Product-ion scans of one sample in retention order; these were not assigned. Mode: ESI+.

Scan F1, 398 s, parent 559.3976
#Product m/z	RelativeIntensity
79.052	0.03
105.069	0.04
121.062	0.05
139.115	0.03
150.132	0.03
167.102	0.03
172.097	0.02
175.147	0.11
189.168	0.03
193.101	0.03
215.188	0.03
243.167	0.03
255.209	0.04
278.142	0.02
289.293	0.02
290.178	0.02
299.184	0.04
309.206	0.04
414.338	0.03
456.017	0.03
539.431	0.03
540.442	0.06
545.411	0.02
555.217	0.04
556.339	0.03
557.383	0.17
557.467	0.12
559.398	1.00

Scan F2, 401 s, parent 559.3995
#Product m/z	RelativeIntensity
117.074	0.02
131.082	0.03
133.097	0.04
136.114	0.03
138.095	0.04
147.082	0.02
161.133	0.04
175.148	0.07
199.132	0.03
227.081	0.03
250.217	0.02
265.221	0.03
269.224	0.04
279.236	0.05
280.197	0.03
297.237	0.03
309.204	0.04
337.239	0.06
343.300	0.02
417.459	0.02
521.439	0.03
539.430	0.04
541.466	0.05
543.402	0.03
556.444	0.04
557.386	0.17
557.455	0.23
559.397	1.00

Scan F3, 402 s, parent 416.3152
#Product m/z	RelativeIntensity
81.068	0.05
100.097	0.06
104.051	0.09
120.080	1.00
121.082	0.10
131.046	0.13
133.010	0.05
150.058	0.04
161.978	0.04
166.087	0.72
167.090	0.14
187.115	0.04
217.161	0.05
275.178	0.03
284.173	0.03
287.113	0.04
326.188	0.03
337.216	0.04
359.338	0.05
366.303	0.04
398.305	0.03
400.461	0.04
414.304	0.04
416.314	0.02

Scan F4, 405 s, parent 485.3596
#Product m/z	RelativeIntensity
74.987	0.04
91.056	0.03
95.092	0.04
110.103	0.03
116.060	0.03
134.096	0.03
147.117	0.03
149.132	0.03
151.108	0.03
153.095	0.03
154.087	0.03
178.058	0.03
202.115	0.04
205.090	0.03
219.055	0.03
246.167	0.02
317.241	0.03
328.302	0.02
341.118	0.02
345.712	0.03
381.296	0.03
426.367	0.03
444.217	0.03
482.382	0.06
483.299	0.04
483.379	0.09
483.471	0.04
485.362	1.00

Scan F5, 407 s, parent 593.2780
#Product m/z	RelativeIntensity
81.068	0.10
93.071	0.10
105.068	0.12
119.084	0.10
135.112	0.12
208.111	0.10
248.121	0.10
279.228	0.22
360.288	0.12
389.165	0.14
401.193	0.10
403.183	0.12
417.205	0.16
418.209	0.10
431.191	0.22
431.232	0.11
432.191	0.19
432.228	0.10
445.197	0.15
445.226	0.13
446.206	0.16
447.205	0.11
447.248	0.10
460.222	0.16
461.234	0.16
462.244	0.15
533.255	0.20
593.274	1.00

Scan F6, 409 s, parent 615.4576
#Product m/z	RelativeIntensity
79.056	0.08
81.070	0.03
84.084	0.04
87.050	0.04
154.121	0.04
162.055	0.03
166.057	0.03
167.101	0.03
173.137	0.03
189.158	0.03
197.130	0.04
219.207	0.03
235.134	0.03
243.116	0.03
246.926	0.03
252.061	0.03
312.252	0.04
320.223	0.03
331.264	0.03
335.115	0.03
337.263	0.04
357.270	0.04
389.223	0.03
577.406	0.03
597.454	0.07
612.428	0.09
613.444	0.39
615.460	1.00

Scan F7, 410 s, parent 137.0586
#Product m/z	RelativeIntensity
79.050	0.16
81.067	0.13
94.040	0.04
109.064	0.04
137.059	1.00

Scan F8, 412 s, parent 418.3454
#Product m/z	RelativeIntensity
81.068	0.05
109.103	0.03
120.078	0.13
121.063	0.02
136.050	0.08
137.056	0.25
138.064	0.13
150.070	0.04
153.058	0.04
161.059	0.03
166.085	0.17
167.081	0.02
175.084	0.02
177.088	0.17
191.109	0.02
400.333	1.00
401.336	0.20
402.340	0.06
403.295	0.02

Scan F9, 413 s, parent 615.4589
#Product m/z	RelativeIntensity
95.083	0.01
105.065	0.02
121.098	0.01
123.116	0.01
133.101	0.01
207.132	0.01
235.126	0.02
235.168	0.01
279.232	0.02
280.232	0.01
291.125	0.01
310.106	0.01
317.207	0.01
319.229	0.03
335.202	0.01
341.226	0.01
343.266	0.01
472.355	0.01
595.426	0.01
597.457	0.01
612.432	0.06
613.444	0.41
615.462	1.00

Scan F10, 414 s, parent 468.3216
#Product m/z	RelativeIntensity
77.038	0.05
79.052	0.07
81.072	0.05
85.029	0.05
95.084	0.10
105.070	0.05
111.046	0.05
130.063	0.06
133.101	0.05
172.042	0.05
179.091	0.05
187.035	0.06
188.082	0.05
207.176	0.05
209.157	0.05
218.110	0.06
231.143	0.06
301.205	0.06
319.268	0.06
342.289	0.06
343.350	0.06
362.382	0.06
388.386	0.05
399.363	0.06
427.412	0.05
434.380	0.05
449.331	0.07
468.324	1.00

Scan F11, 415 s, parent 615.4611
#Product m/z	RelativeIntensity
110.108	0.03
111.079	0.03
143.082	0.03
147.109	0.03
189.130	0.03
195.137	0.03
279.155	0.03
279.233	0.04
297.034	0.03
297.230	0.03
319.217	0.03
334.206	0.04
342.221	0.03
351.279	0.03
365.262	0.03
487.794	0.03
495.357	0.03
523.413	0.03
567.745	0.03
577.391	0.03
578.498	0.03
594.420	0.03
597.444	0.03
599.463	0.03
612.431	0.19
613.443	0.90
613.891	0.03
615.461	1.00

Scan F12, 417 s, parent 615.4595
#Product m/z	RelativeIntensity
81.069	0.04
95.084	0.05
112.076	0.03
121.104	0.03
135.122	0.03
144.070	0.03
176.150	0.02
189.139	0.03
229.157	0.03
235.176	0.03
249.276	0.03
279.156	0.04
280.226	0.03
295.078	0.03
311.210	0.03
321.222	0.03
323.258	0.03
326.301	0.03
345.197	0.03
359.295	0.03
430.378	0.03
537.286	0.03
552.391	0.03
597.451	0.06
612.435	0.25
613.368	0.03
613.442	1.00
615.463	0.87

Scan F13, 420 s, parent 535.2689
#Product m/z	RelativeIntensity
283.189	0.07
375.160	0.08
377.177	0.07
378.179	0.08
388.169	0.07
389.177	0.10
390.181	0.08
391.189	0.14
392.195	0.10
403.193	0.10
404.198	0.13
405.206	0.31
406.220	0.10
407.220	0.09
419.225	0.12
420.223	0.10
421.236	0.09
422.242	0.07
433.203	0.17
434.245	0.09
435.250	0.17
436.259	0.13
447.215	0.27
448.219	0.12
449.238	0.13
507.269	0.17
509.285	0.07
535.271	1.00

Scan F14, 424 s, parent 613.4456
#Product m/z	RelativeIntensity
81.068	0.07
95.083	0.06
115.053	0.04
131.086	0.05
135.073	0.04
137.088	0.04
149.132	0.06
154.033	0.06
169.101	0.08
181.122	0.04
209.150	0.05
218.999	0.04
265.193	0.04
265.266	0.04
279.228	0.04
293.212	0.04
303.184	0.06
317.259	0.05
334.206	0.04
352.304	0.04
359.293	0.04
483.356	0.04
570.372	0.04
577.475	0.05
598.489	0.04
611.348	0.05
611.428	0.54
613.444	1.00

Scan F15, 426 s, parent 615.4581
#Product m/z	RelativeIntensity
279.228	0.02
337.234	0.03
595.428	0.02
597.441	0.03
599.457	0.02
612.434	0.18
613.445	0.96
615.461	1.00

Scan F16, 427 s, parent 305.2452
#Product m/z	RelativeIntensity
107.083	0.04
124.077	0.04
137.096	0.05
146.936	0.03
148.025	0.03
154.121	0.02
170.082	0.04
178.096	0.04
181.102	0.02
201.162	0.04
230.130	0.02
245.113	0.05
246.092	0.03
247.244	0.06
267.260	0.02
269.108	0.05
287.150	0.04
291.260	0.03
303.230	0.03
305.246	1.00

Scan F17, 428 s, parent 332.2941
#Product m/z	RelativeIntensity
79.058	0.05
83.082	0.03
95.086	0.02
98.060	0.06
107.081	0.06
108.077	0.06
117.064	0.02
121.096	0.03
122.099	0.03
123.114	0.02
132.089	0.03
134.102	0.02
135.110	0.04
137.083	0.03
149.062	0.02
150.076	0.03
150.092	0.03
152.145	0.03
154.119	0.02
185.141	0.03
205.105	0.02
221.229	0.02
271.269	0.03
305.192	0.02
307.307	0.02
332.296	1.00

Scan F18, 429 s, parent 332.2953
#Product m/z	RelativeIntensity
75.025	0.04
81.034	0.07
86.060	0.04
95.082	0.03
98.059	0.05
109.065	0.04
109.098	0.03
124.074	0.05
140.111	0.06
149.056	0.03
150.089	0.05
151.074	0.04
152.106	0.08
163.148	0.04
172.074	0.03
182.148	0.05
210.184	0.03
265.223	0.03
271.268	0.04
293.185	0.04
316.151	0.04
332.295	1.00

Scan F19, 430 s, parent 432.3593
#Product m/z	RelativeIntensity
95.086	0.06
111.116	0.02
122.080	0.03
123.075	0.02
137.060	0.03
147.118	0.03
150.069	0.12
151.074	0.63
151.104	0.02
152.081	0.05
164.082	0.02
177.097	0.04
191.109	0.10
413.345	0.04
414.349	1.00
415.353	0.20
432.356	0.04

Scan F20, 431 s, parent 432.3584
#Product m/z	RelativeIntensity
83.090	0.02
109.100	0.03
121.062	0.03
121.103	0.02
122.071	0.03
123.076	0.05
150.067	0.12
151.074	0.56
152.081	0.07
161.058	0.03
175.078	0.02
191.105	0.14
413.340	0.02
414.350	1.00
415.350	0.21
415.395	0.02
416.360	0.04
432.363	0.02

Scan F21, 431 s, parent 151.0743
#Product m/z	RelativeIntensity
79.051	0.09
105.075	0.20
108.059	0.05
123.079	0.24
151.074	1.00

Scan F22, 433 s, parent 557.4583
#Product m/z	RelativeIntensity
81.070	0.09
83.085	0.06
93.068	0.06
95.084	0.11
97.097	0.06
107.082	0.05
117.069	0.05
133.102	0.13
135.116	0.05
137.131	0.05
145.099	0.11
149.098	0.07
149.127	0.05
157.098	0.05
161.132	0.05
185.130	0.07
193.192	0.06
211.153	0.06
263.206	0.06
275.203	0.06
303.233	0.07
331.251	0.05
371.319	0.06
521.442	0.07
539.437	0.07
555.345	0.06
555.442	0.14
557.457	1.00

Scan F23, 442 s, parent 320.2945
#Product m/z	RelativeIntensity
84.077	0.06
97.100	0.10
98.104	0.07
124.109	0.07
133.104	0.07
140.107	0.07
168.134	0.05
252.283	0.06
292.302	0.06
300.317	0.06
320.296	1.00

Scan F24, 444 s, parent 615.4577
#Product m/z	RelativeIntensity
93.066	0.03
95.083	0.11
99.085	0.04
107.083	0.04
119.083	0.03
121.099	0.05
137.060	0.04
148.119	0.03
173.136	0.03
183.117	0.04
189.114	0.03
207.211	0.03
210.155	0.04
220.007	0.03
249.151	0.03
258.225	0.04
265.160	0.03
279.235	0.04
280.219	0.04
305.270	0.03
337.231	0.08
357.269	0.03
450.353	0.03
468.387	0.03
477.324	0.03
612.457	0.07
613.448	0.11
615.463	1.00

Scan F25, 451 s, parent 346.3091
#Product m/z	RelativeIntensity
79.056	0.94
81.035	1.00
84.079	0.69
86.092	0.72
86.102	0.58
95.084	0.69
109.062	0.81
109.100	0.81
110.910	0.44
112.074	0.47
122.095	0.36
138.088	0.69
140.104	0.97
150.123	0.53
151.151	0.58
153.098	0.69
163.075	0.64
176.104	0.67
177.039	0.39
182.995	0.61
197.126	0.36
344.134	0.64

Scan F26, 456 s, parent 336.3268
#Product m/z	RelativeIntensity
81.067	0.01
95.085	0.01
98.058	0.01
168.137	0.01
280.263	0.01
334.310	0.24
336.326	1.00

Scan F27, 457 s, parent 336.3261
#Product m/z	RelativeIntensity
81.032	0.01
81.069	0.01
83.085	0.01
95.085	0.01
98.058	0.01
280.262	0.01
334.310	0.15
336.327	1.00

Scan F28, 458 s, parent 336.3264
#Product m/z	RelativeIntensity
95.085	0.01
334.311	0.32
336.327	1.00

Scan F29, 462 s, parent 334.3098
#Product m/z	RelativeIntensity
82.067	0.09
88.073	0.08
109.100	0.06
140.143	0.06
147.089	0.08
159.114	0.08
168.173	0.08
186.982	0.08
191.102	0.07
222.217	0.07
295.045	0.04
306.324	0.05
316.307	0.17
334.312	1.00

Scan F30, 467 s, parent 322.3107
#Product m/z	RelativeIntensity
81.973	0.03
100.074	0.11
121.102	0.06
136.110	0.06
174.100	0.06
252.266	0.04
257.214	0.06
276.142	0.05
304.292	0.08
305.304	0.05
322.310	1.00

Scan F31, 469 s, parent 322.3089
#Product m/z	RelativeIntensity
81.073	0.04
82.065	0.09
84.075	0.05
114.091	0.05
124.072	0.04
125.138	0.06
129.065	0.05
189.011	0.03
217.189	0.03
237.108	0.05
251.235	0.04
252.266	0.04
253.258	0.04
320.205	0.04
320.289	0.04
322.311	1.00

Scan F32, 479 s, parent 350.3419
#Product m/z	RelativeIntensity
79.052	0.01
81.071	0.04
84.074	0.04
86.097	0.14
112.076	0.13
117.053	0.04
140.111	0.06
141.109	0.03
182.158	0.03
210.187	0.03
211.193	0.03
241.106	0.02
290.111	0.03
292.705	0.03
347.988	0.02
348.323	0.13
350.342	1.00

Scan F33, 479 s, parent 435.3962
#Product m/z	RelativeIntensity
83.085	0.11
109.073	0.05
111.101	0.02
125.078	0.05
126.085	0.14
137.129	0.04
168.042	0.02
193.182	0.05
209.137	0.03
212.998	0.05
268.306	0.03
279.232	0.04
291.341	0.05
292.293	0.07
305.240	0.04
310.311	1.00
311.314	0.42
348.274	0.03
389.379	0.03
409.475	0.05
417.387	0.09
418.308	0.04
418.347	0.03
433.372	0.05

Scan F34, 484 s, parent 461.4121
#Product m/z	RelativeIntensity
93.072	0.04
95.087	0.04
97.065	0.03
106.063	0.03
123.082	0.06
126.091	0.10
137.137	0.04
139.074	0.08
141.166	0.03
176.070	0.03
178.030	0.05
180.128	0.04
195.146	0.03
207.150	0.03
209.133	0.05
238.213	0.03
277.221	0.04
281.108	0.04
318.319	0.14
319.312	0.05
336.325	1.00
337.336	0.22
338.328	0.04
444.320	0.04
444.386	0.03
445.356	0.06
445.392	0.04
446.393	0.05

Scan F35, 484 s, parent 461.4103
#Product m/z	RelativeIntensity
83.085	0.04
126.090	0.10
318.317	0.06
319.318	0.03
336.326	1.00
337.329	0.27
338.333	0.02
443.402	0.02
445.370	0.08
461.410	0.08

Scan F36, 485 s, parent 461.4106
#Product m/z	RelativeIntensity
82.063	0.03
83.083	0.05
93.068	0.02
95.088	0.03
100.079	0.02
101.063	0.03
126.093	0.06
139.072	0.03
178.123	0.02
198.112	0.03
219.208	0.03
318.317	0.14
319.317	0.02
336.327	1.00
337.322	0.17
337.359	0.06
338.329	0.05
443.414	0.04

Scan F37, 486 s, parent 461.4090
#Product m/z	RelativeIntensity
81.070	0.07
83.073	0.06
85.081	0.08
126.093	0.32
128.015	0.05
133.084	0.03
166.155	0.06
180.139	0.04
219.059	0.05
225.058	0.12
255.117	0.05
266.998	0.04
308.234	0.06
318.325	0.05
320.233	0.05
335.257	0.05
336.327	1.00
336.716	0.03
337.326	0.08
338.345	0.07
443.337	0.05
445.373	0.10
459.471	0.10

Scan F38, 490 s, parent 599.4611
#Product m/z	RelativeIntensity
81.072	0.07
95.048	0.08
109.099	0.11
133.100	0.07
137.130	0.17
163.120	0.06
166.100	0.06
169.125	0.06
221.224	0.07
251.174	0.06
253.186	0.06
279.233	0.12
281.189	0.06
283.226	0.09
299.257	0.08
305.241	0.06
307.224	0.06
319.201	0.06
322.277	0.10
382.298	0.07
397.352	0.07
433.348	0.07
473.359	0.06
596.398	0.06
596.437	0.10
597.451	0.60
597.629	0.06
599.470	1.00

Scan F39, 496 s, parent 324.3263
#Product m/z	RelativeIntensity
81.066	0.04
82.062	0.04
96.077	0.03
108.076	0.03
112.117	0.06
193.182	0.06
210.215	0.04
221.878	0.03
254.287	0.11
297.346	0.03
306.313	0.08
324.327	1.00

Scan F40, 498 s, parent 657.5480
#Product m/z	RelativeIntensity
109.102	0.03
133.101	0.03
147.114	0.04
149.133	0.05
175.149	0.03
201.165	0.05
215.180	0.03
243.210	0.02
247.171	0.03
247.242	0.03
261.183	0.03
265.251	0.07
266.258	0.02
279.236	0.02
283.263	0.24
284.268	0.04
357.278	1.00
358.282	0.23
359.285	0.05
655.493	0.05

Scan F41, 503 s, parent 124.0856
#Product m/z	RelativeIntensity
83.058	0.06
113.031	0.08
124.085	1.00

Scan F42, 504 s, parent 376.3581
#Product m/z	RelativeIntensity
83.086	0.04
86.096	0.11
95.085	0.04
112.093	0.04
138.091	0.04
140.107	0.06
153.112	0.07
154.121	0.05
222.187	0.04
324.284	0.05
326.266	0.04
349.350	0.05
374.339	0.04
376.357	1.00

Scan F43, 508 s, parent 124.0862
#Product m/z	RelativeIntensity
123.091	0.14
124.039	0.05
124.087	1.00

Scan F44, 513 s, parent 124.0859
#Product m/z	RelativeIntensity
83.055	0.05
124.087	1.00

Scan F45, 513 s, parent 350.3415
#Product m/z	RelativeIntensity
79.050	0.01
81.067	0.01
84.072	0.01
85.085	0.01
85.099	0.01
93.069	0.01
95.084	0.01
97.085	0.01
100.074	0.01
124.107	0.01
126.094	0.01
140.106	0.01
143.120	0.01
169.003	0.01
188.118	0.01
260.097	0.01
279.229	0.01
294.805	0.01
298.193	0.01
317.204	0.01
322.355	0.01
326.209	0.01
326.704	0.01
330.318	0.01
332.327	0.02
348.141	0.01
348.310	0.01
350.342	1.00

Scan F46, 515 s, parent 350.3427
#Product m/z	RelativeIntensity
126.091	0.01
332.333	0.01
350.343	1.00

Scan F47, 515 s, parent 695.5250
#Product m/z	RelativeIntensity
109.113	0.03
111.081	0.03
136.073	0.03
179.109	0.03
191.156	0.04
194.115	0.03
198.146	0.03
199.128	0.03
229.156	0.05
242.185	0.03
245.193	0.03
277.224	0.04
280.118	0.03
295.321	0.03
298.141	0.03
320.175	0.05
320.267	0.03
321.238	0.31
322.242	0.11
354.228	0.03
358.275	0.03
377.256	0.03
397.272	0.03
438.348	0.03
513.430	0.03
529.268	0.03
693.567	0.07
695.522	1.00

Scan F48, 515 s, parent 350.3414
#Product m/z	RelativeIntensity
126.092	0.01
325.206	0.01
332.333	0.01
333.337	0.01
350.343	1.00

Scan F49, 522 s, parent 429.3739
#Product m/z	RelativeIntensity
95.084	0.04
111.118	0.05
121.097	0.05
135.082	0.08
149.095	0.06
163.112	0.18
164.998	0.04
165.090	0.73
166.095	0.07
167.069	0.09
168.074	0.04
175.110	0.04
177.090	0.15
179.104	0.06
191.110	0.14
199.112	0.06
205.124	0.13
220.144	0.03
231.124	0.04
261.184	0.05
275.196	0.04
289.208	0.04
387.321	0.04
401.342	0.06
427.310	0.12
427.345	0.06
427.368	0.09
429.374	1.00

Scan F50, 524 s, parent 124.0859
#Product m/z	RelativeIntensity
84.063	0.02
124.087	1.00

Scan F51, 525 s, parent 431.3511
#Product m/z	RelativeIntensity
95.083	0.07
109.098	0.07
111.120	0.09
113.129	0.08
121.063	0.06
121.103	0.07
125.128	0.14
135.079	0.20
136.085	0.08
139.072	0.09
151.035	0.09
151.072	0.32
153.052	0.08
161.053	0.06
163.084	0.07
165.052	0.06
165.091	0.11
179.102	0.09
190.103	0.07
191.118	0.07
202.092	0.08
205.122	0.09
217.125	0.14
231.121	0.06
413.335	0.10
429.337	0.06
429.373	0.12
431.351	1.00

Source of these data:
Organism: Homo sapiens
Acquired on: maXis
Study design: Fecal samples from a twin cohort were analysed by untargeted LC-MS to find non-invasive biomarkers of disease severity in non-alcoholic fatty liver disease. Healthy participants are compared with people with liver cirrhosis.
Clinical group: healthy
Material: feces
Extract: methanol-water (1:1)
Method: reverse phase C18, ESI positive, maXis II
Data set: twin study
